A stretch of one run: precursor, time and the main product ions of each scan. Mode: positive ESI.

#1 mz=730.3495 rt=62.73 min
(184.167,7.2%)
(297.341,5.0%)
(309.348,6.3%)
(339.402,20.1%)
(352.231,18.3%)
(353.417,14.5%)
(364.294,60.3%)
(367.333,23.3%)
(390.451,4.5%)
(392.362,100.0%)
(418.349,11.1%)
(466.481,4.7%)
(589.712,5.2%)
(671.837,9.0%)
(698.720,6.9%)
(711.803,53.6%)
(712.757,86.0%)
(713.515,16.2%)

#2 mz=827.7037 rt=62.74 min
(184.058,100.0%)
(185.050,2.8%)
(686.690,14.4%)
(809.769,22.9%)

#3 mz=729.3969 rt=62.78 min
(253.267,3.1%)
(310.275,3.5%)
(333.409,8.8%)
(341.058,3.5%)
(342.060,25.5%)
(343.173,16.1%)
(344.001,3.6%)
(352.416,41.5%)
(353.379,100.0%)
(390.262,3.9%)
(524.365,3.7%)
(570.486,4.3%)
(585.466,3.1%)
(667.607,3.2%)
(683.377,4.6%)
(693.732,3.8%)
(710.528,16.0%)
(712.115,90.4%)

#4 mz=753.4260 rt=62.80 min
(310.357,9.3%)
(361.316,21.7%)
(362.365,18.8%)
(364.270,49.1%)
(365.223,26.8%)
(389.305,16.9%)
(390.400,25.8%)
(392.321,83.3%)
(393.325,81.4%)
(413.356,12.1%)
(453.538,12.9%)
(612.594,51.7%)
(695.673,12.8%)
(696.635,45.4%)
(697.576,50.6%)
(734.798,30.4%)
(735.728,100.0%)
(736.589,33.7%)

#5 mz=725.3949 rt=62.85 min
(333.378,25.9%)
(340.035,21.4%)
(351.349,100.0%)
(706.214,3.4%)
(707.606,11.5%)
(708.408,49.3%)

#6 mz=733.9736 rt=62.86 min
(124.999,2.1%)
(184.073,100.0%)
(185.077,11.6%)

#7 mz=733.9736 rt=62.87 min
(184.042,100.0%)
(185.006,5.5%)
(592.673,6.5%)
(645.769,4.5%)
(659.706,3.0%)
(669.776,3.3%)
(673.827,3.3%)
(675.718,6.1%)
(677.461,6.0%)
(687.754,5.2%)
(697.763,4.5%)
(715.716,26.4%)
(716.874,4.6%)

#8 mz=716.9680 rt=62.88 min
(183.998,9.2%)
(575.556,6.7%)
(585.717,5.5%)
(604.548,6.2%)
(610.323,6.7%)
(618.810,5.2%)
(628.448,7.8%)
(656.715,12.3%)
(657.584,17.4%)
(658.654,11.6%)
(659.734,7.0%)
(660.834,15.4%)
(661.510,28.5%)
(672.700,7.0%)
(680.706,12.3%)
(681.738,11.9%)
(698.681,100.0%)
(699.628,71.4%)

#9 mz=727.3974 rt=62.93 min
(237.133,2.2%)
(277.268,2.5%)
(339.997,21.2%)
(341.052,10.7%)
(341.997,32.3%)
(351.349,100.0%)
(352.418,36.6%)
(353.370,73.4%)
(596.846,2.7%)
(709.040,8.6%)
(710.325,96.3%)

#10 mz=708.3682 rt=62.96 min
(145.007,4.1%)
(181.960,4.8%)
(184.073,100.0%)
(185.077,18.9%)
(227.863,3.8%)
(229.290,3.2%)
(255.119,5.8%)
(264.958,4.5%)
(274.196,3.7%)
(339.324,9.5%)
(340.120,3.9%)
(352.293,4.5%)
(382.922,3.6%)
(495.265,25.0%)
(551.329,43.4%)
(607.393,22.8%)
(674.208,4.0%)
(690.516,5.7%)

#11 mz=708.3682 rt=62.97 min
(184.049,18.8%)
(255.177,5.3%)
(323.330,6.0%)
(339.287,9.5%)
(340.018,8.6%)
(351.344,26.9%)
(352.344,5.5%)
(607.388,4.9%)
(645.609,4.3%)
(648.746,5.6%)
(651.567,4.8%)
(652.623,10.3%)
(663.422,100.0%)
(672.741,6.0%)
(673.713,12.6%)
(689.748,22.7%)
(690.672,59.9%)
(691.648,26.9%)

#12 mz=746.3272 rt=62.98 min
(184.072,93.5%)
(304.033,2.2%)
(365.362,2.4%)
(378.322,3.6%)
(379.398,3.7%)
(392.325,2.9%)
(393.396,2.9%)
(604.703,9.3%)
(605.652,100.0%)
(685.792,4.6%)
(709.768,3.2%)
(727.816,27.0%)
(728.785,14.0%)

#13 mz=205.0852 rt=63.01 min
(104.881,69.9%)
(205.089,100.0%)

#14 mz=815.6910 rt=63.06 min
(184.020,100.0%)
(185.049,11.6%)
(186.105,2.9%)
(630.581,19.3%)
(674.721,4.3%)
(797.120,2.6%)
(797.752,17.0%)

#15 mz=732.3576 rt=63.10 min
(94.040,3.2%)
(125.000,5.1%)
(181.085,4.3%)
(184.073,100.0%)
(209.782,2.9%)
(270.833,3.2%)
(335.653,2.8%)
(436.455,3.5%)
(475.341,8.1%)
(505.013,3.3%)
(680.783,4.0%)
(732.353,29.4%)

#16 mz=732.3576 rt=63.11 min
(184.041,100.0%)
(364.255,5.6%)
(392.392,5.7%)
(420.399,9.7%)
(475.447,5.7%)
(573.554,3.6%)
(574.734,4.1%)
(591.745,5.2%)
(671.736,4.7%)
(672.840,4.5%)
(673.696,2.8%)
(675.001,2.9%)
(675.773,4.0%)
(676.486,3.7%)
(685.840,3.0%)
(713.724,24.1%)
(714.678,25.5%)
(715.620,5.8%)

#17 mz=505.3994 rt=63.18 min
(109.034,8.2%)
(123.077,9.4%)
(137.160,11.7%)
(151.172,12.8%)
(165.179,6.4%)
(205.113,9.3%)
(223.126,12.0%)
(224.253,5.2%)
(283.338,14.3%)
(365.378,6.6%)
(382.375,5.3%)
(421.430,6.6%)
(447.524,7.4%)
(449.485,8.0%)
(469.552,7.8%)
(486.556,14.9%)
(487.568,100.0%)
(488.545,9.9%)

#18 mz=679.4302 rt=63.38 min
(511.264,2.6%)
(567.308,33.1%)
(623.341,100.0%)
(624.004,2.8%)
(660.725,4.8%)
(661.744,11.0%)
(662.648,3.3%)

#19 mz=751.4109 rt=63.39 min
(339.987,20.4%)
(371.005,9.5%)
(372.069,6.9%)
(373.094,5.9%)
(377.379,10.8%)
(390.393,5.3%)
(524.174,5.1%)
(552.152,6.0%)
(566.122,6.3%)
(594.347,6.0%)
(608.419,5.6%)
(622.281,6.9%)
(636.269,5.7%)
(664.291,6.6%)
(695.661,8.4%)
(732.753,6.7%)
(733.839,23.3%)
(734.487,100.0%)

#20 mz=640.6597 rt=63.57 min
(296.332,20.1%)
(312.332,4.2%)
(352.409,8.8%)
(408.500,6.1%)
(440.487,7.7%)
(454.468,11.8%)
(468.492,6.3%)
(482.518,5.0%)
(506.598,4.4%)
(510.542,7.7%)
(524.537,11.7%)
(538.580,14.0%)
(552.597,14.6%)
(566.600,14.0%)
(580.606,9.1%)
(594.619,4.3%)
(604.655,4.7%)
(622.667,100.0%)

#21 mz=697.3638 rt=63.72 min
(305.381,11.1%)
(309.286,72.2%)
(310.288,59.7%)
(311.300,65.2%)
(312.370,12.2%)
(323.313,62.2%)
(339.996,16.1%)
(566.688,17.0%)
(609.996,3.4%)
(623.703,3.6%)
(639.670,9.5%)
(640.582,11.2%)
(641.549,22.7%)
(661.753,3.3%)
(669.554,6.5%)
(678.767,31.4%)
(679.719,86.7%)
(680.509,100.0%)

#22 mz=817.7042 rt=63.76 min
(184.051,100.0%)
(185.034,25.4%)
(186.016,9.8%)
(632.603,4.3%)
(799.120,2.1%)
(799.763,28.1%)

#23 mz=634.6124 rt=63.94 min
(312.367,2.1%)
(352.411,2.0%)
(366.396,4.0%)
(368.394,2.4%)
(534.595,4.2%)
(574.672,2.1%)
(575.526,2.1%)
(578.644,2.5%)
(588.662,18.4%)
(598.801,5.0%)
(602.648,2.3%)
(616.669,100.0%)
(617.588,16.3%)

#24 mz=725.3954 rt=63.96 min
(333.327,23.7%)
(339.990,22.6%)
(351.314,100.0%)
(364.273,2.7%)
(365.325,2.6%)
(508.540,2.5%)
(538.445,4.1%)
(669.577,14.6%)
(690.740,2.1%)
(706.708,28.6%)
(707.733,33.8%)
(708.422,36.3%)

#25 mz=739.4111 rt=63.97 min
(277.290,2.1%)
(340.021,22.6%)
(347.369,31.0%)
(364.762,6.6%)
(365.395,100.0%)
(614.668,4.7%)
(615.764,5.9%)
(683.742,2.3%)
(720.568,4.6%)
(722.224,55.6%)

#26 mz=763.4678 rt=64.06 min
(184.053,11.4%)
(322.028,22.4%)
(389.419,41.1%)
(407.449,100.0%)
(578.627,2.1%)
(621.703,3.7%)
(622.771,2.9%)
(744.728,3.5%)
(746.337,30.7%)

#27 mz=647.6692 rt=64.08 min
(137.125,5.0%)
(139.098,3.9%)
(151.122,12.7%)
(165.126,7.3%)
(179.133,5.7%)
(193.179,15.7%)
(207.243,3.9%)
(271.292,5.4%)
(289.236,30.8%)
(341.293,25.1%)
(363.368,11.2%)
(591.445,13.1%)
(601.624,5.3%)
(603.646,3.8%)
(611.662,22.2%)
(629.624,100.0%)
(630.565,10.3%)
(647.665,26.3%)

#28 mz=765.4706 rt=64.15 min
(307.318,5.0%)
(322.109,17.4%)
(323.065,14.9%)
(324.034,23.9%)
(389.431,46.6%)
(406.373,4.7%)
(407.460,100.0%)
(409.462,85.2%)
(508.262,4.7%)
(580.603,27.3%)
(619.806,4.3%)
(641.729,6.0%)
(667.707,8.4%)
(709.735,19.2%)
(730.866,5.1%)
(747.098,10.2%)
(747.898,32.2%)
(748.658,70.5%)

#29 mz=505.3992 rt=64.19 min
(109.110,6.9%)
(111.078,5.9%)
(123.069,9.5%)
(165.191,4.6%)
(179.203,4.4%)
(193.156,4.9%)
(221.221,4.0%)
(281.140,8.2%)
(283.103,6.2%)
(351.433,3.6%)
(393.453,3.2%)
(407.473,4.3%)
(417.266,4.9%)
(435.528,5.1%)
(449.491,7.2%)
(459.661,3.3%)
(487.544,100.0%)
(488.554,18.4%)

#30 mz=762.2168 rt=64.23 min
(149.045,24.5%)
(151.042,9.3%)
(184.073,100.0%)
(185.077,9.4%)
(221.085,11.6%)
(223.081,7.9%)
(225.043,8.3%)
(281.051,18.1%)
(282.052,11.4%)
(283.049,21.3%)
(299.062,13.3%)
(300.062,9.4%)
(301.059,17.4%)
(341.018,7.4%)
(343.016,16.5%)
(357.068,11.1%)
(361.027,14.4%)
(417.035,12.6%)

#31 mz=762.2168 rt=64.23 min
(184.047,52.1%)
(281.040,63.9%)
(282.037,53.9%)
(283.040,100.0%)
(284.036,29.9%)
(285.040,22.5%)
(301.017,21.0%)
(343.024,16.8%)
(357.041,16.2%)
(430.105,23.7%)
(431.111,60.3%)
(432.077,29.2%)
(433.066,35.2%)
(504.096,25.3%)
(505.121,95.7%)
(506.117,60.9%)
(507.085,99.4%)
(620.626,62.8%)

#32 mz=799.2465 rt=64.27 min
(184.054,69.5%)
(185.095,7.8%)
(378.336,6.0%)
(406.414,6.6%)
(515.438,7.8%)
(516.475,7.9%)
(615.647,20.2%)
(643.575,7.1%)
(657.697,83.7%)
(658.736,80.2%)
(738.824,9.0%)
(739.631,100.0%)
(740.635,42.6%)
(741.699,10.1%)
(755.623,7.3%)
(763.802,12.9%)
(780.811,39.3%)
(781.795,91.1%)

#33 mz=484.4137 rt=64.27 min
(232.170,21.2%)
(356.389,3.2%)
(465.524,0.7%)
(484.414,100.0%)

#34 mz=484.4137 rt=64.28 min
(232.192,100.0%)
(233.175,14.0%)
(356.419,48.4%)
(465.567,12.8%)
(466.489,14.4%)
(467.548,15.1%)

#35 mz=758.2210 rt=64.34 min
(147.066,17.2%)
(149.045,65.1%)
(167.055,8.4%)
(207.032,8.4%)
(221.085,51.0%)
(225.043,29.7%)
(239.095,16.0%)
(281.051,100.0%)
(285.010,13.2%)
(299.062,81.0%)
(326.966,11.7%)
(341.018,73.4%)
(344.977,17.0%)
(355.070,46.2%)
(359.029,58.4%)
(415.037,58.6%)
(429.089,19.8%)
(475.004,6.3%)

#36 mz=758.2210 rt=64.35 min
(221.074,4.9%)
(265.006,3.0%)
(267.008,2.7%)
(281.048,93.2%)
(299.058,18.3%)
(341.039,16.2%)
(355.101,14.6%)
(358.996,2.2%)
(415.039,8.0%)
(429.090,56.4%)
(503.088,100.0%)
(741.071,4.5%)

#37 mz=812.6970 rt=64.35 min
(95.085,5.2%)
(97.101,3.8%)
(109.101,3.4%)
(123.117,2.4%)
(125.000,3.7%)
(184.073,100.0%)
(207.998,9.6%)
(227.129,3.1%)
(264.269,12.0%)
(282.278,2.4%)
(338.278,2.8%)
(393.296,3.1%)
(419.353,6.8%)
(420.355,12.4%)
(421.359,9.6%)
(605.550,2.9%)
(607.564,2.5%)
(671.636,2.7%)

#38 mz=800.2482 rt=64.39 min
(184.085,100.0%)
(185.133,6.2%)
(616.697,4.8%)
(639.127,4.2%)
(645.505,6.6%)
(646.770,3.4%)
(659.741,29.5%)
(660.722,25.2%)
(741.138,6.2%)
(741.927,8.0%)
(742.945,9.8%)
(743.898,6.1%)
(755.935,3.8%)
(757.454,3.4%)
(765.324,4.5%)
(765.954,4.8%)
(782.831,55.6%)
(783.844,64.2%)

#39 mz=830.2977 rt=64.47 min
(184.054,100.0%)
(185.073,15.4%)
(645.583,2.4%)
(687.764,3.9%)
(688.767,28.4%)
(689.770,34.6%)
(787.685,3.8%)
(811.955,6.8%)
(812.873,5.3%)

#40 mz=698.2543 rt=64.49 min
(147.066,13.9%)
(149.045,56.6%)
(150.044,7.8%)
(207.032,17.3%)
(221.085,100.0%)
(222.085,40.7%)
(225.043,65.3%)
(226.043,24.0%)
(239.095,34.9%)
(240.096,14.1%)
(281.051,33.6%)
(282.051,22.0%)
(295.103,27.1%)
(296.104,20.9%)
(299.062,25.5%)
(300.062,16.5%)
(369.122,10.3%)
(370.123,11.1%)

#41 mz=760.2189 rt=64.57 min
(149.045,31.2%)
(184.073,100.0%)
(221.085,20.6%)
(225.043,11.8%)
(281.051,34.3%)
(282.052,11.5%)
(283.048,15.4%)
(299.062,26.2%)
(301.060,12.3%)
(341.018,17.8%)
(342.019,9.6%)
(343.016,15.1%)
(355.071,11.8%)
(357.068,11.8%)
(359.029,15.2%)
(361.025,13.3%)
(415.036,10.7%)
(417.035,18.3%)

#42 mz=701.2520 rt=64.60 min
(147.066,22.9%)
(149.045,91.1%)
(150.044,20.2%)
(151.042,21.4%)
(207.032,27.2%)
(221.084,100.0%)
(222.085,56.6%)
(223.081,41.6%)
(225.043,89.9%)
(226.043,48.3%)
(227.039,40.9%)
(239.095,32.1%)
(240.096,20.7%)
(281.051,27.4%)
(282.051,26.5%)
(283.049,25.9%)
(299.062,22.2%)
(300.062,21.7%)

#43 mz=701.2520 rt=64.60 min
(221.084,35.7%)
(222.043,29.3%)
(223.059,23.9%)
(224.106,8.5%)
(281.144,9.9%)
(295.105,31.1%)
(296.093,35.6%)
(297.074,27.3%)
(298.045,19.8%)
(369.071,24.2%)
(370.108,40.1%)
(371.107,36.5%)
(372.140,29.3%)
(445.177,8.5%)
(446.103,13.0%)
(643.678,10.6%)
(682.970,18.7%)
(684.031,100.0%)

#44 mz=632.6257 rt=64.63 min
(95.085,4.1%)
(97.101,2.4%)
(109.101,3.3%)
(121.101,3.1%)
(123.117,2.2%)
(135.117,2.7%)
(252.269,13.6%)
(253.272,11.9%)
(254.276,2.5%)
(264.269,100.0%)
(265.272,98.6%)
(266.275,21.4%)
(282.279,25.1%)
(283.283,24.6%)
(284.286,5.2%)
(613.611,8.3%)
(614.616,4.8%)
(632.631,4.9%)

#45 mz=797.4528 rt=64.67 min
(125.000,6.4%)
(184.073,100.0%)
(185.077,5.7%)
(264.268,20.0%)
(265.272,15.4%)
(266.275,5.0%)

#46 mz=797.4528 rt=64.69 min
(184.056,8.8%)
(264.259,3.9%)
(265.236,3.6%)
(423.428,69.8%)
(424.030,3.0%)
(614.677,2.6%)
(615.713,3.5%)
(616.759,7.3%)
(617.771,2.2%)
(634.762,2.3%)
(656.654,4.8%)
(738.702,4.4%)
(739.778,2.2%)
(753.575,2.1%)
(779.089,10.2%)
(780.352,100.0%)

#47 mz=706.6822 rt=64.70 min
(184.032,52.1%)
(407.359,15.8%)
(409.359,25.4%)
(435.477,8.3%)
(579.386,21.7%)
(580.405,83.5%)
(601.560,35.4%)
(630.627,65.3%)
(646.680,13.9%)
(648.619,92.3%)
(650.551,11.7%)
(660.697,7.4%)
(670.709,9.9%)
(671.700,23.1%)
(687.899,13.6%)
(688.718,90.8%)
(689.717,78.0%)
(706.674,100.0%)

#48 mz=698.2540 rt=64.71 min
(147.066,12.3%)
(149.045,47.0%)
(167.055,6.6%)
(207.032,18.2%)
(209.011,4.1%)
(221.084,100.0%)
(225.043,63.1%)
(239.095,33.6%)
(281.051,38.4%)
(295.103,34.2%)
(299.061,30.6%)
(313.113,3.7%)
(341.019,2.3%)
(355.070,8.9%)
(369.122,14.5%)

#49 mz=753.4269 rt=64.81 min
(340.025,21.5%)
(361.430,36.5%)
(379.404,100.0%)
(641.663,2.2%)
(697.641,19.3%)
(734.986,4.1%)
(736.285,36.1%)

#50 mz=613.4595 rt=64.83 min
(264.269,100.0%)
(265.272,36.2%)
(389.211,9.5%)
(445.273,68.8%)
(483.325,3.7%)
(496.546,5.2%)
(500.329,18.5%)
(501.337,65.5%)
(539.388,9.7%)
(557.399,48.9%)
(613.464,11.5%)

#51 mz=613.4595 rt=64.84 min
(264.266,47.3%)
(265.253,10.5%)
(366.390,2.1%)
(445.257,4.1%)
(496.583,3.6%)
(500.613,3.5%)
(501.344,28.1%)
(539.418,2.4%)
(550.610,2.1%)
(557.394,100.0%)
(594.652,2.3%)
(595.613,2.3%)

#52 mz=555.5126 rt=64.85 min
(145.076,7.3%)
(155.124,2.1%)
(158.094,3.1%)
(173.072,26.0%)
(187.107,2.9%)
(201.109,100.0%)
(202.152,5.5%)
(203.133,2.1%)
(217.272,2.4%)
(219.089,11.2%)
(243.151,7.0%)
(261.174,4.6%)
(536.649,5.1%)
(537.543,15.1%)
(538.544,8.5%)

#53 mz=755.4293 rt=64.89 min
(251.299,3.0%)
(279.218,2.0%)
(340.111,16.9%)
(341.039,7.7%)
(342.080,10.7%)
(363.432,22.9%)
(379.370,100.0%)
(380.445,56.7%)
(381.435,89.6%)
(643.545,3.6%)
(699.787,7.5%)
(725.610,3.1%)
(736.857,11.2%)
(737.886,32.2%)
(738.546,98.1%)

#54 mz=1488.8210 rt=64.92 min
(694.673,29.0%)
(777.664,31.6%)
(785.734,44.0%)
(849.203,34.8%)
(880.072,100.0%)
(888.494,28.2%)
(920.869,32.0%)
(1001.996,79.0%)
(1128.004,34.1%)
(1194.003,29.3%)
(1201.263,28.6%)
(1247.275,75.5%)
(1261.870,35.3%)
(1269.020,35.2%)
(1329.206,99.4%)
(1375.367,30.0%)
(1409.112,94.3%)
(1430.518,45.8%)

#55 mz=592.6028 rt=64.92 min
(95.085,5.9%)
(97.101,5.2%)
(109.101,6.0%)
(111.117,3.4%)
(121.101,2.1%)
(123.117,6.9%)
(125.132,2.2%)
(137.132,2.8%)
(252.269,3.6%)
(265.252,11.0%)
(267.271,2.2%)
(293.285,2.2%)
(295.299,7.3%)
(340.392,2.2%)
(354.377,2.5%)
(564.607,61.5%)
(574.593,12.2%)
(592.597,100.0%)

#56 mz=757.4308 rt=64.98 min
(342.019,23.4%)
(342.947,12.3%)
(361.394,8.6%)
(362.362,15.6%)
(364.405,4.2%)
(379.362,18.9%)
(380.445,51.7%)
(381.376,100.0%)
(383.445,11.4%)
(419.461,5.2%)
(475.432,4.4%)
(616.839,4.7%)
(697.761,6.8%)
(721.698,4.2%)
(738.185,4.6%)
(739.060,19.2%)
(739.804,62.3%)
(740.561,51.6%)

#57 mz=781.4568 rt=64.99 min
(390.383,6.3%)
(392.307,9.8%)
(393.370,7.1%)
(420.406,2.7%)
(421.377,2.3%)
(481.465,3.2%)
(639.762,45.2%)
(640.693,100.0%)
(720.934,2.5%)
(723.926,2.1%)
(724.809,2.6%)
(725.777,3.9%)
(762.822,7.4%)
(763.810,11.9%)
(764.694,7.2%)

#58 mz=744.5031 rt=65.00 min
(184.006,25.0%)
(378.294,6.2%)
(462.312,3.7%)
(474.438,7.6%)
(516.512,7.2%)
(603.555,83.3%)
(604.489,3.7%)
(684.773,6.1%)
(686.768,9.6%)
(688.714,3.0%)
(698.848,4.0%)
(702.878,3.8%)
(708.057,3.7%)
(708.846,4.5%)
(709.618,4.1%)
(725.718,25.1%)
(726.762,100.0%)
(727.804,10.8%)

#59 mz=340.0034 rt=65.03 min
(91.008,0.9%)
(104.016,1.7%)
(105.024,1.1%)
(118.991,0.7%)
(121.019,1.5%)
(124.023,1.0%)
(130.991,13.6%)
(168.989,0.7%)
(196.983,5.2%)
(216.989,1.3%)
(218.985,2.2%)
(230.021,1.2%)
(263.011,1.6%)
(276.043,21.3%)
(309.994,0.6%)
(340.005,100.0%)

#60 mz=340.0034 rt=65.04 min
(104.109,21.3%)
(124.098,5.6%)
(131.054,3.7%)
(149.193,4.8%)
(197.031,8.7%)
(219.044,17.4%)
(262.962,35.0%)
(266.287,2.6%)
(276.103,100.0%)
(283.252,2.7%)
(304.251,2.9%)
(322.299,7.5%)
(323.270,6.7%)

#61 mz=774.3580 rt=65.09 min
(184.008,36.7%)
(378.260,4.5%)
(379.276,2.3%)
(390.267,6.5%)
(392.344,5.2%)
(393.329,4.8%)
(461.364,3.5%)
(589.452,2.1%)
(632.731,7.0%)
(633.654,100.0%)
(713.704,5.1%)
(714.768,4.3%)
(715.685,3.1%)
(717.764,4.6%)
(718.601,2.1%)
(737.842,3.0%)
(755.718,31.5%)
(756.731,16.4%)

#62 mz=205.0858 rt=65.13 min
(109.149,100.0%)
(115.052,72.5%)
(121.098,90.6%)
(124.160,85.6%)

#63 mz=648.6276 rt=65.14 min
(151.198,2.4%)
(193.213,2.7%)
(282.291,2.1%)
(300.330,3.8%)
(592.500,3.0%)
(602.771,2.0%)
(612.731,7.1%)
(630.695,100.0%)
(631.689,6.9%)

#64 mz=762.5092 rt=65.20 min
(184.059,100.0%)
(185.129,6.1%)
(186.097,3.0%)
(283.067,4.2%)
(285.868,3.2%)
(393.163,9.9%)
(504.212,4.1%)
(506.656,3.5%)
(577.566,54.4%)
(621.812,12.0%)
(701.903,3.7%)
(702.866,6.2%)
(709.870,5.9%)
(726.955,4.1%)
(727.960,38.8%)
(744.126,14.8%)
(744.847,19.4%)
(745.772,28.5%)

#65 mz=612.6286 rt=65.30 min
(262.251,100.0%)
(264.286,5.8%)
(355.121,2.5%)
(356.238,2.2%)
(357.137,3.6%)
(368.408,7.3%)
(547.721,2.1%)
(593.717,2.3%)
(594.705,10.6%)
(595.576,4.4%)

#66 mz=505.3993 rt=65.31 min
(123.149,10.1%)
(125.123,9.3%)
(137.127,11.9%)
(151.138,17.7%)
(165.184,8.0%)
(235.281,5.5%)
(309.347,5.7%)
(337.410,6.3%)
(379.407,8.1%)
(403.362,5.4%)
(421.483,7.5%)
(435.358,5.2%)
(449.696,5.8%)
(459.447,5.8%)
(469.489,6.9%)
(486.488,9.4%)
(487.551,100.0%)
(488.595,6.4%)

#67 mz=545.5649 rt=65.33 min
(121.092,3.9%)
(125.029,2.8%)
(149.190,7.1%)
(151.180,3.0%)
(165.131,3.5%)
(167.148,16.8%)
(191.153,13.0%)
(205.177,3.7%)
(219.063,4.4%)
(233.280,4.1%)
(275.242,3.2%)
(419.484,2.5%)
(461.408,2.4%)
(487.503,11.9%)
(489.542,3.6%)
(501.572,4.4%)
(527.606,100.0%)
(528.620,12.1%)

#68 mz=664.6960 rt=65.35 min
(95.085,2.4%)
(97.101,3.3%)
(109.101,3.2%)
(111.116,2.5%)
(123.117,3.5%)
(184.073,3.3%)
(352.388,2.2%)
(395.264,4.8%)
(440.208,4.1%)
(495.266,25.3%)
(496.269,55.8%)
(551.328,22.9%)
(552.332,100.0%)
(607.391,8.0%)
(608.394,64.3%)
(629.536,5.0%)
(646.686,74.5%)
(647.547,15.7%)

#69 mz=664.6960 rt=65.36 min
(551.381,4.0%)
(552.360,13.8%)
(606.711,3.0%)
(607.552,15.9%)
(608.428,100.0%)
(609.482,3.3%)
(629.669,12.2%)
(646.700,49.0%)
(647.611,30.0%)

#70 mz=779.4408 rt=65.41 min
(339.982,17.1%)
(371.089,12.0%)
(372.098,6.4%)
(373.099,4.5%)
(405.485,12.6%)
(552.158,4.4%)
(566.212,6.0%)
(580.207,6.5%)
(594.245,5.6%)
(608.229,6.4%)
(622.296,6.0%)
(636.408,5.2%)
(650.334,5.4%)
(664.270,5.5%)
(692.288,4.9%)
(744.641,10.2%)
(760.884,11.0%)
(762.355,100.0%)

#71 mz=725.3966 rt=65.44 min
(333.348,21.9%)
(339.848,20.5%)
(351.280,86.6%)
(362.276,5.7%)
(364.294,15.7%)
(365.261,14.4%)
(457.317,6.8%)
(513.230,9.3%)
(539.463,12.8%)
(613.539,8.5%)
(627.769,6.1%)
(651.503,13.3%)
(667.745,5.1%)
(669.536,59.1%)
(697.667,9.9%)
(706.771,28.3%)
(707.731,100.0%)
(708.488,39.1%)

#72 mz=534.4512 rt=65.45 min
(155.158,7.8%)
(268.282,12.6%)
(284.336,16.8%)
(296.321,14.6%)
(324.388,7.7%)
(390.474,4.6%)
(408.454,5.7%)
(476.558,12.9%)
(478.697,13.0%)
(479.479,4.0%)
(490.585,5.5%)
(492.541,5.7%)
(498.676,11.2%)
(506.617,7.2%)
(515.669,12.8%)
(516.591,100.0%)
(517.471,19.3%)

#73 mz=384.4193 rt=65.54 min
(254.284,56.2%)
(255.292,7.6%)
(256.300,25.8%)
(272.295,85.4%)
(328.081,3.9%)
(338.378,37.5%)
(340.393,3.0%)
(384.416,100.0%)

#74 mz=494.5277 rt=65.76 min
(370.371,59.2%)
(476.378,100.0%)

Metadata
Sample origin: Homo sapiens
Instrument: LTQ Orbitrap Velos
Sample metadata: material: primary human microvascular endothelial cells; time: 24 h; treatment: icMERS-CoV infection; method: lipidomics, positive mode, HSS T3 column, LTQ Orbitrap Velos; extract: MPLEx chloroform phase (lipids)
Project: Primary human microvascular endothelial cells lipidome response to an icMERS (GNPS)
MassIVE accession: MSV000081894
